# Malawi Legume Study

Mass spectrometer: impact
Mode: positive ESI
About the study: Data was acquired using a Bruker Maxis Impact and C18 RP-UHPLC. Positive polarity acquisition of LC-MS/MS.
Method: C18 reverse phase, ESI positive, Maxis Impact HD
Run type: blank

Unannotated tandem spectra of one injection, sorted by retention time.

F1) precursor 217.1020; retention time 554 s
80.9483,135
90.9756,196
117.0560,35
159.0661,31
174.0835,50
175.0895,36
177.0907,38
217.1034,999

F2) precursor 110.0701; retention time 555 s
92.0490,80
97.0115,133
110.0705,999

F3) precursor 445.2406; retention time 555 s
147.1147,82
191.9055,92
208.8930,76
226.9379,76
226.9598,84
243.9459,84
253.1364,105
273.7042,82
331.9543,87
385.1930,107
399.9474,71
443.2261,150
443.3309,703
445.2417,999

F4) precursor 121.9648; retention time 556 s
109.9774,70
121.9660,999

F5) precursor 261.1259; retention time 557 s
90.9747,999
110.0699,183
126.0263,583
161.1008,158
187.0924,133
191.9002,166
222.1149,241
240.0204,200
244.1232,158
244.1722,150
245.1530,325
259.1111,216

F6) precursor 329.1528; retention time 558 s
89.0681,68
90.9753,239
91.9790,45
124.0861,58
148.0070,57
149.0602,49
158.9669,147
165.1167,55
184.0965,55
207.1275,115
255.1173,62
283.1615,92
327.1410,83
329.1548,999

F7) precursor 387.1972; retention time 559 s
80.9476,105
123.0420,102
168.0409,64
169.0272,93
184.8861,79
191.0204,83
218.9189,67
234.9789,76
341.2035,98
385.1840,155
385.2202,93
385.2468,210
385.2884,174
387.2008,999

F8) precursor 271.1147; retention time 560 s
85.0974,195
113.0577,325
124.0857,171
135.0092,252
148.0857,203
149.0921,162
189.1075,333
229.1414,162
230.1421,999
231.1248,731
232.1253,227
253.0661,171
255.1233,252
255.1611,187

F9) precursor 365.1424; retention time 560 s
83.0525,250
90.9788,642
158.9709,666
184.8880,309
226.9482,999
235.0980,273
242.0221,273
252.8722,476
253.9235,273
263.2021,345
277.1715,309
305.0387,321
346.2369,297
363.2575,273

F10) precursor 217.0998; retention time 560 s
80.9476,633
90.9786,999
148.9349,170
150.1138,195
173.9938,122
175.9838,140
177.0800,164
190.1158,110
200.1162,97
211.2103,250
215.1181,97

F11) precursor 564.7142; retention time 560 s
158.9641,322
226.9540,586
281.2927,132
282.2815,656
310.3075,205
430.9238,141
457.2838,161
543.5677,196
561.3293,999
561.4008,214
561.5714,158
562.3164,211
562.3698,331
564.7174,231

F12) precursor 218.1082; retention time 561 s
80.9476,999
82.9438,376
90.9742,666
125.0709,149
150.0922,135
173.9902,404
175.0710,149
175.0945,135

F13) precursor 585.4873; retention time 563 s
106.0500,253
174.0276,224
195.9700,362
226.9488,224
235.1569,246
368.9482,340
458.3058,239
494.8962,362
546.4034,239
582.3701,398
582.8698,999
583.3608,492
583.8840,232
585.4810,869

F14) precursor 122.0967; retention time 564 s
121.9657,999
122.0729,467
122.0968,205

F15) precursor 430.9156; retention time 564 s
90.9762,311
137.0966,93
158.9649,290
184.8895,128
223.0709,80
226.9514,999
228.9667,104
284.9618,97
306.8926,93
390.3765,80
411.0146,80
428.3032,401
429.2831,415
429.3355,346

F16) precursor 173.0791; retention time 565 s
80.9466,67
109.0794,89
130.0629,254
146.0738,82
173.0787,999

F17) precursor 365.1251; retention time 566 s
76.9045,233
90.9765,984
113.0616,278
148.0525,278
158.9644,999
214.1124,263
220.0654,188
226.9537,811
240.1369,218
247.1326,233
253.2151,210
280.1310,195
333.1660,210
363.1604,210

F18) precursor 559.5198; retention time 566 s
87.0422,388
90.9764,245
158.9626,154
226.9542,363
286.1447,108
383.3419,122
515.3226,265
556.3468,108
556.4094,178
557.2802,175
557.3429,108
557.3987,126
557.4348,140
559.5167,999

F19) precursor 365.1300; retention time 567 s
82.9451,243
90.9768,999
158.9606,500
167.0726,229
195.0980,173
203.1080,271
205.0869,257
226.9475,638
227.9538,166
238.2460,166
239.0952,173
249.1049,222
252.8778,257
363.1793,319

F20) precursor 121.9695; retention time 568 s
82.0654,999
95.0590,845

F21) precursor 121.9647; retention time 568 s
80.9389,84
106.0636,72
121.9654,999

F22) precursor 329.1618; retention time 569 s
90.9763,999
124.0861,218
129.0679,128
148.0103,179
158.9608,246
190.8999,134
195.9703,151
207.1287,391
255.1214,212
262.9238,128
293.1684,145
327.1669,167
327.2064,262
327.2498,179

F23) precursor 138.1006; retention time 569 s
96.0824,41
115.9648,35
121.0889,65
122.0884,65
138.1024,999

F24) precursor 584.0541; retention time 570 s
90.9739,228
156.0130,137
193.1429,246
203.2339,141
209.0477,251
274.1351,150
282.2955,178
331.9402,251
337.0959,205
413.2334,141
467.9191,164
580.5666,164
582.2615,160
582.3651,999

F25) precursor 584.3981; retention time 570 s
137.0970,149
226.9514,154
263.9522,229
295.1188,187
299.9408,215
331.9404,168
357.1730,173
425.2361,191
494.8894,149
548.4673,159
581.3126,275
582.3630,789
582.8657,999
584.3983,453

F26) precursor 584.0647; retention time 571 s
181.0848,201
195.9708,252
223.0092,164
251.0795,151
263.9620,210
265.1443,139
283.2313,176
353.1929,248
432.8917,143
494.9168,151
518.9411,160
582.2717,239
582.3661,999
584.0667,638

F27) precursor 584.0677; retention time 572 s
81.0296,268
101.0726,164
157.1225,219
226.9542,149
242.1708,199
252.8833,159
253.9337,159
263.9637,403
331.9417,209
559.8620,154
581.2875,174
582.2465,164
582.3682,999
584.0642,919

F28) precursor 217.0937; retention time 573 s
80.9463,999
82.9332,284
90.9726,362
163.0876,255
200.0630,245

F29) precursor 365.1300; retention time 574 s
90.9766,999
126.0965,164
148.0117,228
158.9613,442
162.9939,606
195.0992,171
222.9825,171
226.9525,956
241.1039,185
244.0794,178
298.0350,185
307.1919,235
345.1741,235
363.1614,307

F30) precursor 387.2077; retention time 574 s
123.0861,130
137.0578,167
151.0097,125
162.9919,125
169.0331,241
191.0125,370
215.1291,134
293.1394,143
341.1987,296
350.8017,148
385.1875,153
385.2203,143
385.2575,999
385.2941,241

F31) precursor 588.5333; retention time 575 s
123.0412,198
144.9927,131
161.0968,126
195.9734,156
216.9176,126
226.9513,228
282.9338,194
310.3178,160
313.1527,156
320.0605,126
337.0991,173
496.8890,143
585.0668,131
588.5415,999

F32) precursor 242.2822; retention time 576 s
80.9451,58
101.0745,92
146.0962,58
151.0833,77
161.0848,77
195.9704,61
196.9728,71
200.0842,61
202.0618,86
216.1252,49
242.2836,999

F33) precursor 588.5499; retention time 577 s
179.1873,808
196.1025,574
213.9797,786
216.9153,701
226.9539,914
261.1064,552
310.3063,808
353.0624,574
368.9492,595
420.8833,680
426.9182,935
449.2675,574
585.0676,744
586.4515,999

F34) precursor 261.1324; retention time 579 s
90.9749,48
123.0360,48
125.0304,59
126.0277,97
137.0913,48
148.0849,35
164.1040,37
189.0888,37
220.0020,54
229.1365,41
261.1309,999

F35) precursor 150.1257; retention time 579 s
91.0506,567
109.0292,783
109.0779,756
150.1272,999

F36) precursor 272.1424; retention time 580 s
114.1008,143
116.9920,110
124.0879,110
135.0031,421
148.0865,291
149.0765,122
160.0016,97
170.0351,105
203.0340,93
224.9755,105
230.1422,999
231.1224,287
231.1401,282
270.2747,350

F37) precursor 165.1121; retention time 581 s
84.0456,146
123.0869,49
124.0866,999
125.0728,134
147.0887,42
148.0834,96
149.0809,71
165.1109,595

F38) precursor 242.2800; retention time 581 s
87.9795,99
90.9767,58
107.9639,37
158.9623,47
159.0932,45
195.9697,47
204.1337,43
205.1072,35
223.0111,72
242.2827,999

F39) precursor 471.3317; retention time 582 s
133.8843,108
148.0126,93
153.1207,87
259.0059,114
322.9822,96
337.2400,105
338.1091,90
430.9398,90
468.2561,87
468.3360,90
468.7984,102
469.2648,144
469.3077,105
471.3292,999

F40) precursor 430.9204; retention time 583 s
87.9756,156
90.9748,146
135.0041,117
158.9654,406
226.9509,846
295.8927,143
301.0638,103
315.9534,120
333.2177,113
397.2259,100
428.2483,146
428.3073,579
429.2842,999
429.3240,256

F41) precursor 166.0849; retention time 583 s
84.0429,46
123.0939,35
124.0858,999
125.0700,142
125.0856,84

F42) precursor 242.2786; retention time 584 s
106.0645,521
107.9661,500
124.0877,478
158.9623,500
186.2200,413
187.1131,630
195.9690,347
199.0529,456
200.1218,413
213.9281,999
227.1053,478

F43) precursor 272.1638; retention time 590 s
85.0987,99
148.0845,230
148.8898,102
149.0937,118
150.0771,95
172.0874,79
179.0724,95
189.1169,76
213.1391,76
230.1402,999
231.1429,148
252.0173,92
270.2244,95
270.2755,270

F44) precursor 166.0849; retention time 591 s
81.0422,40
83.0591,51
84.0455,31
123.9803,32
124.0866,999
125.0790,141
148.0869,95
149.0819,56

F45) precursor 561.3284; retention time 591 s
158.9667,51
163.0002,82
182.1258,51
212.0040,57
226.9479,71
282.2804,111
326.8811,99
435.0331,51
515.3181,62
558.2900,51
559.3073,113
559.3823,771
559.5190,999
561.3269,805

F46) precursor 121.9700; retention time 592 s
79.0350,86
121.9667,999

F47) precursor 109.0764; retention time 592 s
98.5175,114
109.0757,999

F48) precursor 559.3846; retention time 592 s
87.0431,316
188.0089,134
226.9513,233
300.1452,122
347.3426,178
361.9031,111
515.3185,383
518.9838,130
555.9786,142
557.2867,253
557.3898,351
557.5048,114
557.5718,111
559.3812,999

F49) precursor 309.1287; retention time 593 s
137.0194,87
169.0283,71
172.9672,71
176.0702,61
187.0904,58
195.9698,61
202.9943,87
204.1100,61
240.9668,116
255.1066,58
270.2793,100
307.1058,58
307.1553,116
309.1314,999

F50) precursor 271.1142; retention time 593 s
105.0348,212
124.0874,192
148.0886,356
162.1407,212
170.0246,157
184.8900,253
197.0789,157
205.0114,212
211.1261,192
219.1305,260
225.0812,226
230.1340,999
231.1298,198
252.1641,171

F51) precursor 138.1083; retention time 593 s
80.0483,884
121.0731,999

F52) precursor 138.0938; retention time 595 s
82.0662,999
109.0718,845
110.0986,999

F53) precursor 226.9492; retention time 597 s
90.9759,999
91.9793,103
121.0903,33
123.0838,51
158.9623,458
200.1224,38

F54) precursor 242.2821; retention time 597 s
86.9940,91
90.9768,55
91.9784,59
106.9477,44
107.9684,99
118.9680,38
145.0791,44
147.0905,68
172.0849,55
173.1066,38
184.1156,38
195.9671,144
226.1905,55
242.2833,999

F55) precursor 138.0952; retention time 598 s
83.0611,568
111.0553,999
116.9718,451
123.0739,451

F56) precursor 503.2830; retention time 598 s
82.9451,48
195.9654,81
217.0468,49
232.0697,54
233.0377,61
294.1740,67
298.9643,59
367.1821,46
369.1530,62
444.9891,65
493.7493,57
501.2543,56
501.3539,147
503.2836,999

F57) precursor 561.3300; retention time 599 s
152.1013,62
190.9662,55
223.9458,71
226.9505,81
304.1402,59
329.2001,59
343.2175,57
382.9568,68
515.3141,75
558.3857,128
559.3798,944
559.4604,106
559.5184,790
561.3260,999

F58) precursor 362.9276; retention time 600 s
90.9749,396
137.0973,71
158.9657,159
159.9631,50
160.9675,84
164.0681,48
201.1316,82
216.9193,52
226.9506,999
248.2130,50
295.1603,65
295.7897,94
361.1395,189
361.2722,178

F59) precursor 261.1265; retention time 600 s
90.9615,100
90.9771,338
125.0332,61
125.0575,75
126.0267,196
148.0085,119
161.1076,80
162.1389,64
174.0274,47
203.0259,53
225.1099,61
244.1237,61
259.1195,66
261.1298,999

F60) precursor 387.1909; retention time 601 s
82.9437,94
137.0913,90
151.0103,109
155.9678,113
168.0381,192
215.0289,94
251.1689,94
255.1371,170
321.1682,166
323.0511,154
341.1966,505
385.1819,124
385.2552,999
385.2965,188

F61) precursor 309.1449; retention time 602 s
135.1199,595
169.0686,574
174.9348,574
195.9632,510
195.9803,723
199.0186,531
208.0822,638
218.0143,595
249.0699,914
251.0810,638
268.1420,680
270.2751,999
307.1216,999
307.1468,808

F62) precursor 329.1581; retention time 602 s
90.9762,316
105.0059,102
158.9638,141
173.0969,73
178.0867,81
197.0735,81
228.1262,73
250.0861,83
255.1297,83
263.8544,83
263.9511,73
283.1580,125
311.1529,76
329.1591,999

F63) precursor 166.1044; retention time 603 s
83.0627,46
107.0673,46
109.0823,31
124.0598,82
124.0867,999
125.0818,108
148.0894,51
149.0771,89

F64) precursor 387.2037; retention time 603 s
149.0173,229
155.9693,196
168.0370,326
169.0375,588
174.0189,222
191.0134,242
223.1369,189
225.1098,229
255.0700,163
283.1567,157
318.9084,229
385.1833,470
385.2605,999
385.2943,326

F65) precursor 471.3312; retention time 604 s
147.0045,92
191.0178,95
197.0714,100
231.0139,84
234.0276,79
239.0931,89
259.0102,160
264.0125,73
312.9798,73
331.3687,87
337.1040,122
377.8276,81
396.1912,97
471.3254,999

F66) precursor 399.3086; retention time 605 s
157.0905,74
162.9084,100
163.0000,230
163.1205,114
172.0943,68
191.1103,71
192.0248,60
195.9739,71
197.0798,77
234.0236,108
263.9560,102
271.1672,85
397.2855,71
399.3079,999

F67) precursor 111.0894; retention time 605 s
97.0083,173
111.0908,999

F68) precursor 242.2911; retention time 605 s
85.1010,865
87.9781,216
90.9764,772
107.9652,587
151.9848,278
162.0692,288
163.0411,206
173.9855,216
185.1075,237
201.1063,278
213.9837,999
226.1391,185

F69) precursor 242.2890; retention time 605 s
87.9752,735
90.9767,794
97.1027,911
106.9488,823
107.9667,617
170.0836,647
173.9885,794
201.1080,588
201.1249,558
213.9863,999

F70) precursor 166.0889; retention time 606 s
107.0612,69
124.0871,999
125.0700,103
148.0883,114

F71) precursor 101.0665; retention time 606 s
83.0856,999

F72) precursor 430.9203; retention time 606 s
80.9504,90
90.9777,385
158.9656,276
163.0040,99
172.9816,87
226.9531,999
234.0167,177
350.1661,105
362.9277,112
387.0020,96
428.2530,109
428.2932,189
429.2171,90
429.2819,701

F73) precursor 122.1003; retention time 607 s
82.0646,57
93.0683,65
107.0653,134
122.0963,999

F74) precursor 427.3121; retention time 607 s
156.9467,257
188.2421,394
192.9149,229
211.0963,229
226.9482,999
235.1294,220
237.1382,229
280.9922,266
305.0114,211
328.2696,257
357.1273,257
371.1382,413
380.3295,284
425.2062,532

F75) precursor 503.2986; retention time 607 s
157.0602,227
179.1040,245
190.0314,236
195.9740,463
309.1641,227
319.1352,354
320.8437,236
339.1141,254
367.1646,245
369.0031,354
369.0787,245
436.9493,245
457.2722,436
501.3415,999

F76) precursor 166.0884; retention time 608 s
84.0443,71
124.0872,999
125.0706,110
125.0847,73
148.0882,108
149.0817,33

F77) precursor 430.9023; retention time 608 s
100.1135,75
110.0774,67
137.0174,67
158.9655,285
226.9506,999
227.9553,102
228.0775,58
271.9948,75
294.9395,64
361.2222,81
388.9909,75
428.3139,349
429.2359,148
429.2925,456

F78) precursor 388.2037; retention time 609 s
97.0241,437
99.0440,453
105.0033,640
170.0418,577
195.9687,686
233.9101,390
245.0629,453
253.1697,484
334.1425,406
341.1904,999
358.2032,421
386.1678,484
386.1966,640
386.2520,764

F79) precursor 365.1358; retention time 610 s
87.9788,87
90.9760,975
158.9631,361
163.0030,138
190.0222,62
226.9515,616
243.0921,62
305.1393,76
317.9082,62
363.0655,76
363.0986,73
363.1797,187
363.2151,103
365.1328,999

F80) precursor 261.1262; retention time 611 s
90.9850,84
91.9775,74
126.0249,162
126.0498,64
126.0967,89
147.0900,62
158.9642,140
173.0796,69
173.9869,64
176.0711,79
182.0766,59
194.0261,106
259.1490,59
261.1292,999

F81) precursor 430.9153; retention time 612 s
90.9771,280
102.8545,85
123.0378,68
134.9983,57
137.0614,66
158.9622,188
175.0276,46
226.9492,999
293.1658,52
294.0012,50
389.0090,48
428.3067,81
429.2858,331
429.3261,184

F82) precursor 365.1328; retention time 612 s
90.9769,697
158.9608,234
163.0026,152
179.0693,61
213.9860,64
224.2072,71
226.9531,567
228.9632,125
251.1504,61
277.1507,82
295.0102,73
307.1583,89
363.1584,93
365.1364,999

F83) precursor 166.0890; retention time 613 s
84.0431,40
107.0618,99
124.0865,999
125.0687,103
148.0884,83

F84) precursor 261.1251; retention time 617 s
90.9762,999
119.0463,125
123.9451,112
126.0257,855
147.0824,125
148.0121,119
150.0530,106
153.1113,231
158.9618,537
161.0966,100
176.1321,175
218.1291,119
222.1360,100

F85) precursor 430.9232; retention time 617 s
90.9753,266
158.9651,211
218.9257,51
226.9523,999
227.9589,53
229.0008,50
235.9614,62
263.0963,53
295.9040,70
357.1987,50
373.1746,55
428.2436,53
428.2977,113
429.2890,452

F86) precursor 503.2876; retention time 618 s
147.0187,80
170.0372,82
175.1323,66
231.0520,82
233.0271,122
343.2215,66
366.0587,66
391.1628,71
400.2449,69
457.2728,99
500.2565,80
501.3086,102
501.3495,148
503.2823,999

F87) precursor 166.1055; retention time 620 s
84.0461,54
116.0747,34
124.0859,999
125.0733,113
126.1072,33
148.0818,31

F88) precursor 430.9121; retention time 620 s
90.9777,184
100.1118,53
101.0730,69
126.0247,75
158.9649,290
183.9654,67
226.9519,999
233.0221,61
233.0829,65
343.1916,61
362.9319,112
428.2987,149
429.2252,157
429.2769,485

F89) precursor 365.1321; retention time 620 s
90.9759,238
141.9844,75
158.9225,109
158.9641,650
162.9957,142
226.8958,58
226.9517,999
227.0945,54
227.9509,58
232.9928,93
297.1324,102
309.1743,63
363.1602,133
365.1368,929

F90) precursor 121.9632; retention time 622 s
120.9847,68
121.0520,60
121.0843,57
121.9657,999
122.0253,51
122.0705,145
122.0969,562

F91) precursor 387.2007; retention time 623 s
147.9994,55
148.9813,55
152.0075,119
169.0343,218
191.0122,83
242.9896,69
255.1231,59
269.1752,77
317.1006,65
341.1956,103
344.9770,57
385.1117,57
385.2565,443
387.1981,999
